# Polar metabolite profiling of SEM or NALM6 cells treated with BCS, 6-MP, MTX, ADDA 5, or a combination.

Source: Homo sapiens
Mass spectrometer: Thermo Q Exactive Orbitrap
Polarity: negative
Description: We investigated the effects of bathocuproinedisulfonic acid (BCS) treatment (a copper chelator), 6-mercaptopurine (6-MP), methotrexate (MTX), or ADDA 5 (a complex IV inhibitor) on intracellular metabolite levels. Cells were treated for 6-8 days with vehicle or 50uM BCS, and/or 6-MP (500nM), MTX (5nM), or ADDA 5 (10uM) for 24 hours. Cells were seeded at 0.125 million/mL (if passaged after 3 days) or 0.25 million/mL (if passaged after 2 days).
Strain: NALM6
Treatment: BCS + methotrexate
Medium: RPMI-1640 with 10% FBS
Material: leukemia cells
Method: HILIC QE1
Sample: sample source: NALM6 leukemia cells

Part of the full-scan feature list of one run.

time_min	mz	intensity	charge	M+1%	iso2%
4.96	307.010	3.4e5	-	-	-
4.97	163.025	5.1e5	-	-	-
4.97	216.015	4.3e5	-	-	-
4.97	86.025	3.4e5	-	-	-
5.02	261.062	5.3e5	-	-	-
5.02	813.923	5.9e5	1	66	-
5.02	794.936	5.1e5	-	-	-
5.02	175.010	4.8e5	-	-	-
5.02	162.002	4.7e5	-	-	-
5.02	139.005	4.1e5	-	-	-
5.02	140.035	4.0e5	-	-	-
5.05	381.982	4.6e6	-	-	-
5.05	426.938	3.2e6	-	-	-
5.05	416.948	2.7e6	1	17	13
5.05	261.967	2.5e6	-	-	-
5.05	347.043	2.1e6	1	7	-
5.05	350.010	2.0e6	-	-	-
5.05	249.062	1.7e6	-	-	-
5.05	255.234	1.6e6	-	-	-
5.05	277.990	9.2e5	-	-	-
5.05	233.972	8.4e5	-	-	-
5.05	343.967	7.6e5	-	-	-
5.05	229.083	7.3e5	-	-	-
5.05	174.017	7.2e5	-	-	-
5.05	283.265	6.7e5	1	28	-
5.05	294.994	6.2e5	-	-	-
5.05	154.963	6.1e5	-	-	-
5.05	171.030	6.0e5	-	-	-
5.05	291.009	5.1e5	-	-	-
5.05	394.750	5.0e5	-	-	-
5.05	163.077	4.9e5	-	-	-
5.05	242.176	4.8e5	-	-	-
5.05	372.958	4.4e5	-	-	-
5.05	157.123	4.4e5	-	-	-
5.05	165.067	4.3e5	-	-	-
5.05	153.019	4.0e5	-	-	-
5.05	226.018	3.6e5	-	-	-
5.05	277.019	3.5e5	-	-	-
5.05	183.995	3.5e5	-	-	-
5.05	458.904	3.3e5	-	-	-
5.08	233.030	5.1e6	-	-	-
5.08	272.003	2.3e6	-	-	-
5.08	170.010	1.5e6	-	-	-
5.08	167.994	1.0e6	-	-	-
5.08	217.977	8.5e5	-	-	-
5.08	198.004	8.0e5	-	-	-
5.08	103.004	6.6e5	-	-	-
5.08	74.025	5.9e5	-	-	-
5.08	178.992	5.1e5	-	-	-
5.08	111.999	4.2e5	-	-	-
5.08	181.026	3.7e5	-	-	-
5.08	153.989	3.5e5	-	-	-
5.10	586.993	3.5e6	-	-	-
5.10	135.030	2.7e6	-	-	-
5.10	391.034	2.2e6	1	13	-
5.10	277.944	2.0e6	-	-	-
5.10	154.058	1.9e6	-	-	-
5.10	152.035	1.8e6	-	-	-
5.10	394.931	1.4e6	-	-	-
5.10	270.043	1.4e6	-	-	-
5.10	306.020	1.3e6	1	16	-
5.10	379.979	1.3e6	-	-	-
5.10	148.044	1.3e6	-	-	-
5.10	594.980	1.3e6	1	31	-
5.10	203.083	1.2e6	-	-	-
5.10	378.971	1.1e6	-	-	-
5.10	337.013	1.1e6	-	-	-
5.10	289.038	1.1e6	-	-	-
5.10	169.008	1.0e6	-	-	-
5.10	135.986	9.7e5	-	-	-
5.10	200.998	9.4e5	-	-	-
5.10	161.036	9.2e5	-	-	-
5.10	373.022	9.0e5	-	-	-
5.10	316.040	8.8e5	-	-	-
5.10	214.120	8.1e5	-	-	-
5.10	449.075	7.7e5	-	-	-
5.10	197.003	7.6e5	-	-	-
5.10	305.052	7.4e5	-	-	-
5.10	293.176	7.1e5	-	-	-
5.10	390.038	7.1e5	-	-	-
5.10	245.016	6.9e5	-	-	-
5.10	261.010	6.3e5	-	-	-
5.10	177.031	6.1e5	-	-	-
5.10	194.987	5.7e5	-	-	-
5.10	135.057	5.1e5	-	-	-
5.10	259.046	5.0e5	-	-	-
5.10	428.933	4.9e5	-	-	-
5.10	584.977	4.9e5	-	-	-
5.10	588.991	4.8e5	-	-	-
5.10	230.067	4.8e5	-	-	-
5.10	384.976	4.8e5	-	-	-
5.10	593.981	4.5e5	-	-	-
5.10	125.007	4.5e5	-	-	-
5.10	212.075	4.4e5	-	-	-
5.10	125.002	4.2e5	-	-	-
5.10	215.978	4.0e5	-	-	-
5.10	211.019	3.8e5	-	-	-
5.10	150.002	3.8e5	-	-	-
5.10	108.046	3.8e5	-	-	-
5.10	363.038	3.6e5	-	-	-
5.10	394.759	3.6e5	-	-	-
5.10	244.008	3.6e5	-	-	-
5.10	553.006	3.6e5	-	-	-
5.10	338.958	3.6e5	-	-	-
5.10	201.088	3.6e5	-	-	-
5.10	200.002	3.5e5	-	-	-
5.10	113.025	3.4e5	-	-	-
5.10	288.042	3.4e5	-	-	-
5.10	236.106	3.3e5	-	-	-
5.10	121.041	3.3e5	-	-	-
5.10	200.986	3.3e5	-	-	-
5.10	348.996	3.2e5	-	-	-
5.13	272.003	4.7e6	1	10	-
5.13	166.015	9.0e5	-	-	-
5.13	319.004	6.5e5	-	-	-
5.13	153.007	4.0e5	-	-	-
5.13	95.014	3.3e5	-	-	-
5.18	88.004	1.1e6	-	-	-
5.18	135.971	8.4e5	-	-	-
5.18	233.972	7.1e5	-	-	-
5.18	99.020	3.8e5	-	-	-
5.18	236.998	3.4e5	-	-	-
5.18	215.998	3.3e5	-	-	-
5.20	261.967	4.5e6	-	-	-
5.20	593.960	4.3e6	-	-	-
5.20	492.934	4.1e6	-	-	-
5.20	410.961	4.0e6	1	12	8
5.20	426.956	2.7e6	-	-	-
5.20	426.938	2.6e6	1	20	-
5.20	261.949	2.1e6	-	-	-
5.20	277.961	1.8e6	-	-	-
5.20	476.956	1.8e6	-	-	-
5.20	460.961	1.5e6	-	-	-
5.20	365.976	6.7e5	-	-	-
5.20	365.995	5.3e5	-	-	-
5.21	83.025	1.1e6	-	-	-
5.21	144.030	5.2e5	-	-	-
5.24	229.987	5.5e6	1	10	7
5.24	758.967	5.3e6	1	28	21
5.24	245.981	6.9e5	-	-	-
5.24	242.982	6.9e5	-	-	-
5.24	227.005	5.4e5	-	-	-
5.24	257.993	5.1e5	-	-	-
5.24	213.992	4.2e5	-	-	-
5.24	367.974	3.7e5	-	-	-
5.24	432.921	3.2e5	-	-	-
5.26	276.988	5.5e6	1	9	8
5.26	641.945	3.4e6	-	-	-
5.26	260.993	3.3e6	1	13	-
5.26	136.041	3.1e6	1	7	-
5.26	426.938	2.7e6	-	-	-
5.26	410.961	2.0e6	-	-	-
5.26	381.982	1.9e6	-	-	-
5.26	261.967	1.8e6	-	-	-
5.26	217.020	1.7e6	-	-	-
5.26	426.955	1.5e6	-	-	-
5.26	350.010	1.5e6	-	-	-
5.26	112.954	1.4e6	-	-	-
5.26	316.040	1.1e6	1	17	-
5.26	382.966	1.1e6	-	-	-
5.26	378.971	1.1e6	-	-	-
5.26	379.979	9.8e5	-	-	-
5.26	306.020	9.8e5	-	-	-
5.26	289.038	9.3e5	-	-	-
5.26	167.994	8.6e5	-	-	-
5.26	277.961	7.5e5	-	-	-
5.26	373.023	7.3e5	-	-	-
5.26	108.046	6.9e5	-	-	-
5.26	474.959	6.8e5	1	24	-
5.26	305.052	6.5e5	-	-	-
5.26	87.885	6.3e5	-	-	-
5.26	245.016	5.9e5	-	-	-
5.26	192.030	5.5e5	-	-	-
5.26	398.957	5.4e5	-	-	-
5.26	120.999	5.3e5	-	-	-
5.26	187.022	5.2e5	-	-	-
5.26	153.992	5.1e5	-	-	-
5.26	261.010	5.0e5	-	-	-
5.26	87.884	4.8e5	-	-	-
5.26	284.846	4.5e5	-	-	-
5.26	366.987	4.3e5	-	-	-
5.26	135.986	4.2e5	-	-	-
5.26	174.017	3.9e5	-	-	-
5.26	321.985	3.9e5	-	-	-
5.26	153.990	3.7e5	-	-	-
5.26	217.036	3.5e5	-	-	-
5.26	428.933	3.3e5	-	-	-
5.26	111.957	3.2e5	-	-	-
5.26	371.874	3.2e5	-	-	-
5.32	272.003	3.5e6	-	-	-
5.34	144.997	1.2e6	-	-	-
5.34	214.072	1.1e6	-	-	-
5.34	98.025	6.7e5	-	-	-
5.34	106.041	4.4e5	-	-	-
5.34	112.988	3.3e5	-	-	-
5.37	641.945	1.7e6	-	-	-
5.37	261.967	1.0e6	-	-	-
5.37	277.944	9.8e5	-	-	-
5.37	261.949	5.6e5	-	-	-
5.37	593.960	5.3e5	-	-	-
